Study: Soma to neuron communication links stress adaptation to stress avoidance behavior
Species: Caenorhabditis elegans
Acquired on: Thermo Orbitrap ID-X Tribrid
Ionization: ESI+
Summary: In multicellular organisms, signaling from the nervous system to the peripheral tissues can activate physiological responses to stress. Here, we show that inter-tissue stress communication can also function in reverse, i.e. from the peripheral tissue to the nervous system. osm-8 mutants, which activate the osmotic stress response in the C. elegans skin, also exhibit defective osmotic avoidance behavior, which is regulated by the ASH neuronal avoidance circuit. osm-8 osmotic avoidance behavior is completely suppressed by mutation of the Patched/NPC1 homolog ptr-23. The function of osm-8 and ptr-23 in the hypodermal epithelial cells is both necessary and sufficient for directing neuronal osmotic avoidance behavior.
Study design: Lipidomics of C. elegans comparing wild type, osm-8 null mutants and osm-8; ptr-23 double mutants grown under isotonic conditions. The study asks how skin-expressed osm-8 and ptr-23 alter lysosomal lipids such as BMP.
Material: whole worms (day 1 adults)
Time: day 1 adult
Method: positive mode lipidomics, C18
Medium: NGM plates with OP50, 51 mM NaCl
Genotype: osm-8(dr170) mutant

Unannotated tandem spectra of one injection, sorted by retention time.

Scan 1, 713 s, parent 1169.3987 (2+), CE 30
184.073 [1.00] 775.589 [0.23] 716.523 [0.20] 1376.079 [0.16] 511.396 [0.14]
486.445 [0.12] 553.194 [0.12]

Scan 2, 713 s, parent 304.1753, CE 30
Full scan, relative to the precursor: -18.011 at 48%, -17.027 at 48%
166.080 [1.00] 283.814 [0.99] 221.774 [0.97] 71.050 [0.94] 204.807 [0.89]
84.092 [0.84]

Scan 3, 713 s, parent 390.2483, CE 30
149.023 [1.00] 95.086 [0.13] 78.753 [0.13] 258.086 [0.13] 78.379 [0.13]
200.392 [0.13] 58.710 [0.13]

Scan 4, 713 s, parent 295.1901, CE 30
64.922 [1.00] 94.400 [0.99] 66.826 [0.98] 50.839 [0.95] 54.252 [0.94]

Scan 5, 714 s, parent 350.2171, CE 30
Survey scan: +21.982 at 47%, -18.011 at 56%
187.058 [1.00] 91.011 [0.90] 101.906 [0.88] 74.157 [0.87] 61.577 [0.83]

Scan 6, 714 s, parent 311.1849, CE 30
57.634 [1.00] 294.531 [0.92] 130.041 [0.91] 63.473 [0.84] 65.469 [0.82]
100.347 [0.75]

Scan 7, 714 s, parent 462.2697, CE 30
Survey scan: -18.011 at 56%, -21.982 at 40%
88.112 [1.00] 83.536 [0.89] 83.916 [0.82] 60.837 [0.79]

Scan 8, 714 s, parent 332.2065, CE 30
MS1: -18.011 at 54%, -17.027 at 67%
88.112 [1.00] 225.966 [0.96] 57.539 [0.90] 68.200 [0.84] 230.326 [0.79]
52.226 [0.75]

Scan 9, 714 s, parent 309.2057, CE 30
136.209 [1.00] 76.261 [0.89] 160.978 [0.87] 304.107 [0.84]

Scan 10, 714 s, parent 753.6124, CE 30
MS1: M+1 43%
184.073 [1.00]

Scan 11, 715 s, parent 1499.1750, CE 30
184.073 [1.00] 753.613 [0.06] 746.567 [0.05]

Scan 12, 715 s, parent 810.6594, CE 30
184.073 [1.00]

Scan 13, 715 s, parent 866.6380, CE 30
184.073 [1.00] 161.137 [0.07] 812.196 [0.07] 155.069 [0.06]

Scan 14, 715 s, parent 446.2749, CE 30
88.112 [1.00] 202.108 [0.53] 404.565 [0.49] 54.400 [0.47] 293.002 [0.45]
120.737 [0.43]

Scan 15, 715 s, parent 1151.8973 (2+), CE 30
775.594 [1.00] 592.526 [0.55] 716.521 [0.47] 776.599 [0.32] 570.551 [0.28]
717.524 [0.15] 184.073 [0.13] 593.535 [0.10] 743.748 [0.09] 292.580 [0.08]
198.087 [0.08] 511.590 [0.07]

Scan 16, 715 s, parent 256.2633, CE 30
256.263 [1.00] 104.135 [0.17] 70.056 [0.17] 182.186 [0.14]

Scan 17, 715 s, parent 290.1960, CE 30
169.085 [1.00] 72.554 [0.41] 153.667 [0.39] 139.423 [0.35] 139.658 [0.34]
63.587 [0.32]

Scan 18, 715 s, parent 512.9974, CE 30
133.086 [1.00] 89.060 [0.60] 144.900 [0.37] 133.064 [0.34] 302.207 [0.31]

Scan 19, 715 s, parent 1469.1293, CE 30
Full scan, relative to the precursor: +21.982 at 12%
184.073 [1.00] 753.611 [0.10]

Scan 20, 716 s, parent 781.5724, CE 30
184.074 [1.00] 511.386 [0.94] 95.837 [0.38] 97.714 [0.37] 139.296 [0.35]
84.763 [0.35] 592.534 [0.34] 136.717 [0.32]

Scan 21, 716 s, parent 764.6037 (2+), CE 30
184.073 [1.00] 775.596 [0.17] 592.531 [0.15] 511.389 [0.12] 716.522 [0.12]
776.598 [0.09] 1471.274 [0.08] 1021.359 [0.07] 246.989 [0.06] 316.464 [0.06]
231.307 [0.06] 183.217 [0.06]

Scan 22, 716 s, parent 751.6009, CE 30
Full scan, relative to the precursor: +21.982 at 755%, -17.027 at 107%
184.073 [1.00]

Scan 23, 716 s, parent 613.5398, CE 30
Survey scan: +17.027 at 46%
81.070 [1.00] 133.085 [0.97] 135.118 [0.85] 492.122 [0.70] 250.880 [0.69]

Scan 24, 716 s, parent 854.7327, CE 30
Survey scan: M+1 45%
184.074 [1.00] 99.026 [0.41] 178.803 [0.39]

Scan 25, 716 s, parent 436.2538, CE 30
149.024 [1.00] 398.479 [0.29] 98.060 [0.23] 229.878 [0.22]

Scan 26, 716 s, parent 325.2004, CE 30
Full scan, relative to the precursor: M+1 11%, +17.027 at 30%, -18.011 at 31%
119.122 [1.00] 279.625 [0.97] 64.542 [0.94] 63.100 [0.94]

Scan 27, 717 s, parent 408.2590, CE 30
97.065 [1.00] 67.276 [0.92] 233.324 [0.86] 58.162 [0.81] 74.258 [0.78]
74.585 [0.73] 86.110 [0.72] 113.059 [0.69]

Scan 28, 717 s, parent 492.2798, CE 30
102.128 [1.00] 123.080 [0.57] 234.085 [0.52] 250.890 [0.50] 167.885 [0.49]
97.065 [0.46] 73.983 [0.46]

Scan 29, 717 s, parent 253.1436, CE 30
232.372 [1.00] 51.185 [0.99] 56.429 [0.92] 178.463 [0.92] 119.712 [0.87]

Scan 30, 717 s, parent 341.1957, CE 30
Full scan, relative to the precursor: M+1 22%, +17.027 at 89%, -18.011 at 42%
162.224 [1.00] 143.152 [0.89] 223.657 [0.88] 67.715 [0.87] 57.656 [0.86]
184.048 [0.77]

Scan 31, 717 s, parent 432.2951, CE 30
88.112 [1.00] 191.825 [0.35] 231.124 [0.34] 257.853 [0.34]

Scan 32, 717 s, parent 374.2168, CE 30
69.281 [1.00] 65.696 [0.95] 261.917 [0.88] 102.917 [0.88] 169.670 [0.86]
79.619 [0.82] 85.830 [0.79]

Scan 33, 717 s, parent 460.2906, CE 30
159.065 [1.00] 383.314 [0.98] 139.161 [0.67] 56.970 [0.54] 155.994 [0.52]
59.060 [0.51]

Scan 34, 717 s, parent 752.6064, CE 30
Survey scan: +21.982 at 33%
184.073 [1.00]

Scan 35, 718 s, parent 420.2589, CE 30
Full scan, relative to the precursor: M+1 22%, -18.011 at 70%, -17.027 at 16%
258.834 [1.00] 60.081 [0.97] 75.421 [0.95] 63.372 [0.91]

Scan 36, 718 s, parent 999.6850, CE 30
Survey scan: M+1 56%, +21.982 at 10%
116.070 [1.00] 624.591 [0.09] 202.182 [0.04]

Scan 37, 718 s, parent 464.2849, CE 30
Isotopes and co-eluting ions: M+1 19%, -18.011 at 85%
71.377 [1.00] 205.887 [0.99] 191.146 [0.94] 93.477 [0.89] 102.807 [0.81]

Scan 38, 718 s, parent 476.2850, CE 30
311.367 [1.00] 66.967 [0.89] 303.956 [0.88] 455.005 [0.87] 431.914 [0.78]
173.040 [0.75]

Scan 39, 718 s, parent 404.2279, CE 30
88.112 [1.00] 50.855 [0.54] 90.359 [0.54] 105.151 [0.54] 91.057 [0.52]
78.245 [0.51] 161.077 [0.51] 73.180 [0.50]

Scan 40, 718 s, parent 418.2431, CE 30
88.112 [1.00] 187.007 [0.93] 298.014 [0.79] 167.151 [0.68] 63.962 [0.64]

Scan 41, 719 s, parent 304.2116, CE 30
151.261 [1.00] 101.735 [0.96] 118.472 [0.93] 161.614 [0.84]

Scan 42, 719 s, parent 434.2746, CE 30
88.112 [1.00] 181.241 [0.79] 362.643 [0.78] 74.096 [0.70]

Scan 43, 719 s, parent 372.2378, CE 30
88.112 [1.00] 122.731 [0.44] 62.454 [0.42] 294.580 [0.39] 57.731 [0.39]
238.092 [0.37]

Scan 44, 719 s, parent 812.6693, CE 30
184.073 [1.00] 185.077 [0.23] 186.077 [0.08]

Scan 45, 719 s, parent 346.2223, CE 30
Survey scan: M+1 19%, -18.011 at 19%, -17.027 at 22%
113.874 [1.00] 102.841 [0.92] 184.702 [0.88]

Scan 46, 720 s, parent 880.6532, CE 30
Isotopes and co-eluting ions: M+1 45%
184.073 [1.00] 822.615 [0.08]

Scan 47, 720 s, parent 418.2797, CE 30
88.112 [1.00] 61.063 [0.46] 396.315 [0.46] 66.956 [0.42]

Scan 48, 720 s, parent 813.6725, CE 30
184.073 [1.00] 185.077 [0.32] 186.077 [0.18] 86.096 [0.04]

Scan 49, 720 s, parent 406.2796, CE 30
88.112 [1.00] 386.996 [0.73] 132.835 [0.70] 157.086 [0.68]

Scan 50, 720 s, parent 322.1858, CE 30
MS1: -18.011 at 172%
59.770 [1.00] 227.850 [0.89] 83.352 [0.86] 87.360 [0.86] 165.392 [0.85]
93.841 [0.84]

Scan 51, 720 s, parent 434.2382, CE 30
88.112 [1.00] 278.895 [0.48] 81.890 [0.48] 203.803 [0.47]
